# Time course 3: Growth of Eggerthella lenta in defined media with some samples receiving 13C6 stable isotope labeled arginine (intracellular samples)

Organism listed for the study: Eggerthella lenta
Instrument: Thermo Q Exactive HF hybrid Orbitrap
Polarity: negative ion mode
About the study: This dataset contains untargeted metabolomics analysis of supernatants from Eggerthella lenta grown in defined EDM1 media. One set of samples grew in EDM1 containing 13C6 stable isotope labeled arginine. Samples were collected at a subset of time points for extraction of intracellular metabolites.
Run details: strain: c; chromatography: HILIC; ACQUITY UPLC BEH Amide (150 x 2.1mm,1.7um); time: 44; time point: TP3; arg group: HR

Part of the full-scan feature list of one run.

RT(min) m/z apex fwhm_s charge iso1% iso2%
5.28 61.988 1.8e6 6 - - -
5.34 132.868 6.1e5 6 - - -
5.34 160.842 6.0e5 30 - - -
5.45 61.988 1.8e6 5 - - -
5.50 61.988 1.7e6 4 - - -
5.53 132.868 6.8e5 8 - - -
5.54 124.984 2.2e5 11 - - -
5.57 132.868 5.9e5 4 - - -
5.58 61.988 1.5e6 3 - - -
5.59 91.004 2.8e6 5 - - -
5.68 91.004 2.6e6 5 - - -
5.68 61.988 2.0e6 4 - - -
5.73 61.988 2.0e6 5 - - -
5.77 220.101 6.9e5 4 1 10 5
5.78 91.004 2.8e6 3 - - -
5.78 61.988 2.1e6 8 - - -
5.95 91.004 2.8e6 6 - - -
5.95 61.988 2.0e6 7 - - -
6.01 132.868 6.9e5 41 - - -
6.05 91.004 2.8e6 5 - - -
6.05 61.988 2.0e6 5 - - -
6.09 189.858 1.4e6 109 - - -
6.10 61.988 2.0e6 4 - - -
6.20 146.939 6.0e5 5 - - -
6.20 124.984 2.4e5 5 - - -
6.22 61.988 2.1e6 5 - - -
6.22 146.966 1.0e6 113 - - -
6.28 91.004 2.9e6 6 - - -
6.28 61.988 1.9e6 11 - - -
6.30 61.988 1.9e6 4 - - -
6.37 61.988 1.9e6 5 - - -
6.39 61.988 1.8e6 3 - - -
6.40 214.880 9.4e5 21 - - -
6.47 91.004 2.8e6 3 - - -
6.47 61.988 2.0e6 9 - - -
6.48 216.877 2.9e5 20 - - -
6.50 132.868 1.0e6 16 - - -
6.50 134.865 8.5e5 104 - - -
6.50 136.863 2.9e5 106 - - -
6.50 180.900 2.3e5 100 - - -
6.55 61.988 1.7e6 2 - - -
6.55 191.855 5.1e5 20 - - -
6.57 160.842 8.2e6 3 - - -
6.57 187.861 5.5e6 20 1 2 60
6.57 141.868 5.1e5 19 - - -
6.57 170.871 3.6e5 24 - - -
6.57 185.866 3.2e5 20 - - -
6.57 315.833 2.9e5 6 - - -
6.57 143.865 2.8e5 21 - - -
6.57 172.868 2.3e5 24 - - -
6.57 317.830 2.2e5 9 - - -
6.57 265.851 2.1e5 5 - - -
6.58 166.833 2.1e5 7 - - -
6.58 162.839 8.3e6 6 1 3 30
6.58 92.928 7.7e5 3 - - -
6.58 94.925 5.0e5 3 - - -
6.58 179.841 2.2e5 3 - - -
6.59 158.847 5.3e5 6 - - -
6.59 197.755 4.9e5 6 - - -
6.59 195.759 4.0e5 4 - - -
6.59 161.842 3.4e5 6 - - -
6.59 199.751 2.4e5 6 - - -
6.61 255.822 1.4e7 7 - - -
6.61 257.819 1.3e7 7 - - -
6.61 259.816 4.1e6 7 - - -
6.61 117.019 1.0e6 5 - - -
6.61 256.822 9.4e5 7 - - -
6.61 258.819 8.7e5 7 1 11 34
6.61 253.827 8.6e5 7 - - -
6.61 219.845 6.5e5 7 - - -
6.61 261.813 5.7e5 7 - - -
6.61 297.869 4.9e5 7 - - -
6.61 221.842 4.1e5 7 - - -
6.61 299.866 3.9e5 7 - - -
6.61 261.892 2.4e5 8 - - -
6.63 195.815 4.5e5 3 - - -
6.63 151.874 4.0e5 6 - - -
6.63 80.975 3.0e5 5 - - -
6.63 232.854 2.4e5 6 - - -
6.64 153.869 7.4e6 6 - - -
6.64 155.866 4.9e6 6 - - -
6.64 154.869 8.3e5 6 - - -
6.64 156.866 5.3e5 6 - - -
6.64 116.929 4.5e5 6 - - -
6.65 157.863 7.7e5 6 - - -
6.66 197.808 5.4e7 10 1 2 49
6.66 201.802 5.7e6 10 1 2 8
6.66 172.842 3.2e6 6 - - -
6.66 174.840 3.0e6 6 - - -
6.66 91.004 3.0e6 7 - - -
6.66 176.837 1.1e6 6 - - -
6.66 196.811 8.5e5 10 - - -
6.66 173.843 3.8e5 6 - - -
6.67 195.811 4.3e7 10 - - -
6.67 193.816 2.7e6 10 - - -
6.67 117.019 1.2e6 3 - - -
6.67 116.035 7.6e5 53 - - -
6.67 199.857 3.3e5 10 - - -
6.67 96.970 3.2e5 7 - - -
6.67 175.840 3.2e5 6 - - -
